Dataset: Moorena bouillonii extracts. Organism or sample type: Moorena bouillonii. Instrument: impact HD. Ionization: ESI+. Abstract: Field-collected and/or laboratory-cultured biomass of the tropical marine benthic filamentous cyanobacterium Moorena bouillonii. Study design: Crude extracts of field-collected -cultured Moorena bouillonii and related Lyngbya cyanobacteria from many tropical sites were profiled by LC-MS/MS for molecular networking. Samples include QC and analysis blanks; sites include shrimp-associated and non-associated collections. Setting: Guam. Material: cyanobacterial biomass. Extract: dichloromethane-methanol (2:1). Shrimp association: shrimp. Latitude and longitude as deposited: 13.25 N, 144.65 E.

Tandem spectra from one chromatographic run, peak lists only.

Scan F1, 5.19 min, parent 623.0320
strong (>30%): 477.9854 535.2684 540.0042 621.3077 623.0312
medium (5-30%): 289.9312 331.9443 351.9518 393.9629 413.9701 415.9661 455.9821 457.9789 475.9900 536.2712 541.0064 558.0155
weak (<5%): 125.9658 269.9236 291.9266 329.9480 333.9395 353.9464 373.9556 395.9596 478.9847 533.2507 537.2767 559.0155

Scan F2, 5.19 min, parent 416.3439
strong (>30%): 416.3436
medium (5-30%): 360.2653 386.3329
weak (<5%): 107.0576 119.0570 166.0429 187.1279 350.2928 361.2654 387.3320

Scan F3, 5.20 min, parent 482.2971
strong (>30%): 364.3132
medium (5-30%): 100.0831 117.0427 121.0379 261.1939 365.3140 400.3401 401.3453 446.3167 447.3260
weak (<5%): 91.0229 105.0423 109.0730 115.0263 118.0446 119.0601 133.0408 133.0756 147.0925 171.1029 201.0359 207.1016 225.0227 245.1545 248.1018 275.1923 299.0474 322.2990 324.3145 366.3238 383.2071 384.2088 402.3517 429.3443 451.3282 480.2779

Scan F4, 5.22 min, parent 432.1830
strong (>30%): 396.2051 398.2026 432.1824
medium (5-30%): 126.0108 169.0338 182.0431 360.2271 397.2082 399.2042
weak (<5%): 111.9941 113.0027 166.0478 168.0257 170.0409 183.0482 280.2493 338.1601 339.1686 361.2283 362.3335 363.3344 386.3713 394.3563

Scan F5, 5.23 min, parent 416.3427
strong (>30%): 416.3433
medium (5-30%): 360.2625
weak (<5%): 91.0237 93.0391 105.0058 105.0395 119.0559 133.0762 147.0915 187.0558 263.1698 386.3267

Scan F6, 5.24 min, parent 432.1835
strong (>30%): 396.2047 398.2029 432.1830
medium (5-30%): 126.0110 169.0342 182.0427 397.2092
weak (<5%): 111.9932 113.0000 127.0170 168.0260 170.0397 196.0583 302.1800 338.1634 339.1666 340.1566 360.2280 361.2312 362.3317 363.3384 394.3600 399.2057

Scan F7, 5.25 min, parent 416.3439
strong (>30%): 416.3445
medium (5-30%): 105.0408 360.2577 414.2831
weak (<5%): 161.1081 386.3329

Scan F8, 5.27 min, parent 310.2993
strong (>30%): 72.0108 310.2990
medium (5-30%): 100.0466 114.0638 128.0812 142.0983 156.1156 170.1326 184.1493
weak (<5%): 69.0354 73.0154 83.0538 88.0451 93.0395 95.0552 97.0355 97.0715 101.0515 107.0579 111.0526 111.0890 115.0675 116.0810 135.0903 143.1013 149.1088 198.1654 212.1832 226.2012 228.2167 240.2170 242.2318 254.2319 256.2507 268.2487 268.2835

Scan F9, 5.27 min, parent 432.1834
strong (>30%): 396.2052 398.2023 432.1829
medium (5-30%): 126.0116 169.0340 182.0424 360.2286 362.3340 394.3607 397.2076 399.2070
weak (<5%): 81.0375 83.0534 100.0471 100.0826 109.0715 111.9928 119.0576 123.0890 128.0803 161.1102 168.0256 170.0412 210.0752 224.0943 238.1118 245.2128 280.2500 312.2793 338.1599 339.1670 340.1570 361.2261 363.3348 395.3707 429.4095

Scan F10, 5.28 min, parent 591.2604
strong (>30%): 591.2585
medium (5-30%): 107.0555 117.0416 210.1340 485.2290 487.1984 515.2519 531.2397 532.2433 533.2540 551.2688 552.2654 559.2388 560.2407 588.4579 589.3837
weak (<5%): 91.0230 246.0833 359.1310 361.1489 476.2181 486.2298 487.2421 504.2390 516.2454 517.2469 534.2604 588.2993 588.3574 589.2446 589.3417

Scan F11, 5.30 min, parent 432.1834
strong (>30%): 396.2056 398.2030 432.1828
medium (5-30%): 126.0110 169.0346 182.0426 360.2270 362.3319 394.3619 397.2098 399.2059
weak (<5%): 83.0533 95.0563 100.0832 109.0735 111.9934 113.0019 133.0757 135.0908 137.0706 161.1100 168.0250 170.0391 183.0491 196.0593 263.2225 280.2500 302.1814 312.2783 338.1597 339.1676 340.1599 361.2290 363.3349 395.3616 398.3105

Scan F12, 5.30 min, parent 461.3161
strong (>30%): 424.2378 461.3186
medium (5-30%): 88.0799 95.0542 105.0418 107.0587 117.0422 119.0591 121.0758 133.0791 135.0948 159.0945 171.0576 171.0973 187.0547 201.1398 211.0831 212.1831 221.0783 231.1019 251.0932 322.2990 337.2266 388.2598 425.2413 426.2372
weak (<5%): 147.0941 157.0423 171.1155 179.0557 185.1129 225.0254 225.0726 255.1952 389.2571 427.2382

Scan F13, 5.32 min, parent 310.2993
strong (>30%): 72.0109 310.2992
medium (5-30%): 100.0464 114.0638 128.0809 142.0980 156.1157 170.1333 184.1494
weak (<5%): 69.0348 71.0516 73.0142 81.0387 83.0539 88.0450 95.0542 97.0356 97.0715 109.0727 115.0669 116.0804 130.0979 135.0932 143.1024 149.1077 157.1190 171.1361 198.1667 212.1815 226.2006 240.2141 247.2293 254.2329 256.2509 268.2512 268.2864

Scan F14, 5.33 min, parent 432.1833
strong (>30%): 362.3331 396.2056 432.1833
medium (5-30%): 83.0535 95.0545 100.0832 109.0730 126.0109 147.0927 161.1103 169.0345 182.0440 245.2093 263.2224 280.2498 312.2774 363.3360 394.3601 395.3678 397.2090 398.2027 398.3107 399.2123
weak (<5%): 81.0381 105.0399 114.0635 123.0894 137.0728 154.0994 168.1186 182.1370 196.1520 338.1613 360.2260 364.3393 400.3018

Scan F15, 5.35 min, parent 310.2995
strong (>30%): 72.0109 310.2986
medium (5-30%): 100.0468 114.0635 128.0808 142.0986 156.1152 170.1322
weak (<5%): 69.0360 73.0137 81.0371 83.0541 87.0362 88.0435 95.0555 97.0717 109.0723 111.0520 115.0667 116.0794 121.0738 135.0923 143.1018 149.1083 157.1170 171.1347 184.1493 198.1664 212.1833 226.1997 240.2162 247.2241 254.2328 256.2527 268.2506 268.2861

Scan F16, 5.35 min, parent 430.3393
strong (>30%): 362.3325 363.3360
medium (5-30%): 83.0537 93.0397 95.0549 97.0702 100.0817 105.0438 109.0726 121.0750 123.0900 163.1272 196.1557 245.2130 280.2489 310.2999 312.2785 394.3604 395.3662 396.2047 398.3125 427.3919 428.4017
weak (<5%): 81.0376 91.0230 126.0625 128.0818 151.0887 154.1002 168.1159 175.1270 198.1671 252.2159 396.3710 397.2116 399.3139

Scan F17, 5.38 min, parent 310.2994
strong (>30%): 72.0110 310.2993
medium (5-30%): 114.0639 128.0814 142.0983 156.1153 170.1317 184.1493
weak (<5%): 69.0354 73.0138 81.0369 83.0542 88.0441 93.0394 95.0557 97.0349 97.0708 100.0456 109.0721 111.0523 115.0672 116.0791 121.0727 135.0920 143.1007 157.1188 171.1389 198.1655 212.1829 226.1997 240.2166 254.2323 255.2350 256.2521 268.2491 268.2876

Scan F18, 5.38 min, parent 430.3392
strong (>30%): 362.3329
medium (5-30%): 83.0539 95.0569 100.0823 105.0404 107.0574 109.0726 119.0580 121.0755 133.0784 149.1089 238.2050 245.2144 263.2248 280.2492 363.3369 394.3594 395.3626 396.2043 398.3147 428.4027
weak (<5%): 114.0646 142.1001 147.0921 153.1064 157.0781 168.1156 173.1172 189.1438 210.1670 221.2113 246.2160 281.2515 312.2770 399.3172 427.3975

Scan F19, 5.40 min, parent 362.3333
strong (>30%): 105.0411 360.3173
medium (5-30%): 81.0377 83.0531 95.0545 106.0458 122.0696 133.0745 153.0368 256.2509 348.2605 362.3335
weak (<5%): 91.0251 97.0365 100.0833 103.0253 107.0575 111.0521 114.0611 121.0787 123.0514 123.0887 128.0833 135.0913 137.1070 147.0932 149.0012 149.1100 161.1107 182.1331 231.0958 245.2097 263.2210 266.2307 280.2528 306.2130

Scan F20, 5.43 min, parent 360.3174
strong (>30%): 105.0412
medium (5-30%): 83.0538 95.0560 106.0442 122.0702 360.3170
weak (<5%): 72.0464 79.0223 81.0379 85.0679 93.0398 97.0728 102.0622 103.0254 107.0583 109.0729 119.0575 120.0554 121.0738 123.0765 123.0913 135.0913 139.0903 161.1105 163.1269 210.1642 245.0798 256.2478 257.2534 280.2558

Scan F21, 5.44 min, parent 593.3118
strong (>30%): 551.2640 593.3118
medium (5-30%): 210.1305 231.1000 533.2514 534.2535 550.2588 552.2630 575.2977 576.3091 591.3712
weak (<5%): 105.0426 117.0418 178.1003 205.0838 229.0816 244.1089 245.0767 422.1987 451.2388 461.2314 463.2097 473.2469 476.2441 477.2168 478.2263 506.2600 523.2601 531.2276 535.2677 547.2892 549.2474 590.4055 590.4587 591.2675 591.4815

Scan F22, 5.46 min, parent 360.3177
strong (>30%): 105.0411 360.3170
medium (5-30%): 83.0550 95.0561 106.0436 122.0695
weak (<5%): 71.0527 81.0385 97.0714 100.0448 103.0247 107.0567 109.0721 111.0496 111.0886 114.0637 117.0429 121.0742 123.0718 123.0933 128.0793 133.0743 135.0914 147.0930 149.1070 161.1085 163.1307 201.1453 245.2110 256.2470 263.2257 280.2518

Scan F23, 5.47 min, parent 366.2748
strong (>30%): 348.2624
medium (5-30%): 152.0300 153.0362 166.0471 306.2127 349.2655 350.2602 366.2734
weak (<5%): 105.0397 113.0013 119.0613 123.9955 138.0119 154.0447 284.2864 285.2841

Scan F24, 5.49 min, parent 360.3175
strong (>30%): 105.0413 360.3173
medium (5-30%): 106.0455 109.0728 122.0702
weak (<5%): 79.0210 81.0377 83.0533 95.0559 100.0843 103.0263 119.0602 121.0749 123.0873 133.0757 139.0874 147.0933 149.1099 256.2524 257.2478 280.2460

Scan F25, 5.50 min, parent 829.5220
strong (>30%): 829.5215
medium (5-30%): 210.1304 433.2130 475.2601 575.3194
weak (<5%): 117.0420 161.0723 164.0874 187.1289 211.1358 232.1150 333.1568 377.2299 434.2144 476.2665 501.2175 560.3203 576.3215 702.4203 703.4362 747.0343 826.3781 826.4310 826.4737 827.4579 827.5526

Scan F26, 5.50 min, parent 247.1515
strong (>30%): 124.0605
medium (5-30%): 107.0310 148.0617 165.0906 204.0773
weak (<5%): 229.0836

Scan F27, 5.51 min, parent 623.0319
strong (>30%): 477.9855 540.0039 558.0151 623.0316
medium (5-30%): 289.9321 331.9444 351.9518 393.9633 413.9699 415.9658 455.9824 457.9796 475.9890 541.0076
weak (<5%): 269.9237 287.9346 290.9162 291.9262 329.9471 333.9396 349.9553 353.9461 373.9580 395.9597 478.9851

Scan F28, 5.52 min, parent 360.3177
strong (>30%): 105.0412
medium (5-30%): 95.0548 106.0454 122.0691 256.2509 360.3166
weak (<5%): 83.0540 91.0218 97.0724 103.0250 107.0565 109.0732 119.0585 121.0730 123.0734 133.0763 140.0818 142.0988 147.0932 151.0912 161.1101 196.1568 245.2073 263.2260

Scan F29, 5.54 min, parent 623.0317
strong (>30%): 477.9861 540.0038 558.0151 623.0318
medium (5-30%): 289.9313 331.9442 351.9509 393.9631 413.9697 415.9655 455.9826 457.9789 475.9896 541.0084
weak (<5%): 125.9655 269.9236 287.9352 290.9157 291.9264 333.9400 353.9465 373.9544 395.9617 478.9856

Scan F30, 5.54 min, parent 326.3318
strong (>30%): 256.2489 326.3312
medium (5-30%): 257.2521
weak (<5%): 88.0445 102.0611 109.0734 116.0792 144.1134 158.1297 172.1476 186.1665 200.1808 258.2573 282.3011 284.2805 324.3165

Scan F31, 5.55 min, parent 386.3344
strong (>30%): 105.0412 386.3338
medium (5-30%): 122.0701 304.2519
weak (<5%): 81.0361 83.0532 85.0343 93.0401 95.0545 97.0364 106.0435 109.0718 111.0902 121.0735 123.0726 123.0906 135.0899 147.0914 148.0526 149.1095 151.1249 154.0981 161.1089 163.1252 177.1400 189.1434 204.1206 259.2275 287.2242 305.2542 326.3271

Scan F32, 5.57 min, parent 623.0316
strong (>30%): 477.9851 540.0038 558.0147 623.0316
medium (5-30%): 289.9305 331.9441 351.9520 393.9635 413.9699 415.9648 455.9831 457.9779 475.9896 541.0048
weak (<5%): 287.9344 329.9489 333.9400 353.9467 373.9580 478.9838

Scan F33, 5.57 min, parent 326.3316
strong (>30%): 256.2490 326.3315
medium (5-30%): 257.2522
weak (<5%): 88.0450 88.0815 95.0545 97.0723 102.0622 116.0819 130.0964 144.1140 158.1299 172.1485 258.2519 284.2821

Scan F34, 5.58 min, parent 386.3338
strong (>30%): 105.0411 386.3336
medium (5-30%): 122.0700 304.2519
weak (<5%): 79.0216 81.0377 83.0554 93.0387 95.0555 97.0714 103.0255 106.0449 107.0575 109.0728 114.0641 121.0750 123.0909 125.0723 135.0908 145.0762 147.0923 148.0513 149.1085 151.1229 161.1098 162.1109 163.1274 177.1405 189.1420 190.1037 191.1570 203.1613 232.1632 259.2280 274.2014 305.2557

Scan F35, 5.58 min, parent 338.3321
strong (>30%): 256.2490
medium (5-30%): 257.2525 338.3320
weak (<5%): 88.0451 102.0621 116.0798 258.2543

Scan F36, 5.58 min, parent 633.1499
strong (>30%): 633.1486
medium (5-30%): 223.0471 286.9935 299.0500 301.0478 355.0610 356.0626 357.0592
weak (<5%): 73.0119 119.0589 149.0701 164.0010 167.0349 224.0468 225.0397 226.0249 227.0264 266.9857 281.0373 283.0362 285.0005 285.9980 300.0518 303.0114 358.0568 359.0219 360.0190 361.0185 372.0891 373.0923 430.0863 431.0773 591.2650 592.2552 631.2671 631.4017

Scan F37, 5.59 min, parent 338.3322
strong (>30%): 256.2491
medium (5-30%): 257.2524 338.3317
weak (<5%): 88.0446 102.0625 116.0800 258.2556

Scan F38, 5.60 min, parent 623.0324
strong (>30%): 477.9852 540.0037 623.0312
medium (5-30%): 331.9437 351.9508 393.9634 413.9706 415.9666 455.9817 475.9891 541.0065 558.0146
weak (<5%): 289.9306 353.9459 355.0600 373.9553 395.9585 457.9799

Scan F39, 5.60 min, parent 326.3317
strong (>30%): 256.2486 326.3310
medium (5-30%): 257.2521
weak (<5%): 74.0244 83.0541 88.0441 95.0552 100.0445 102.0628 107.0558 114.0636 116.0791 130.0969 144.1149 158.1309 172.1476 201.1487 258.2545 284.2829 324.3184

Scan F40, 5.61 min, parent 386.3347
strong (>30%): 386.3339
medium (5-30%): 105.0412 122.0703 304.2513
weak (<5%): 81.0366 83.0532 95.0560 106.0431 107.0559 109.0734 114.0640 119.0568 123.0729 123.0903 131.0590 135.0914 137.1091 140.0832 148.0516 149.1096 154.1003 161.1097 163.1264 177.1427 189.1457 190.1051 201.1460 204.1196 225.0239 256.2509 259.2247 269.2155 287.2229 305.2567 338.3271
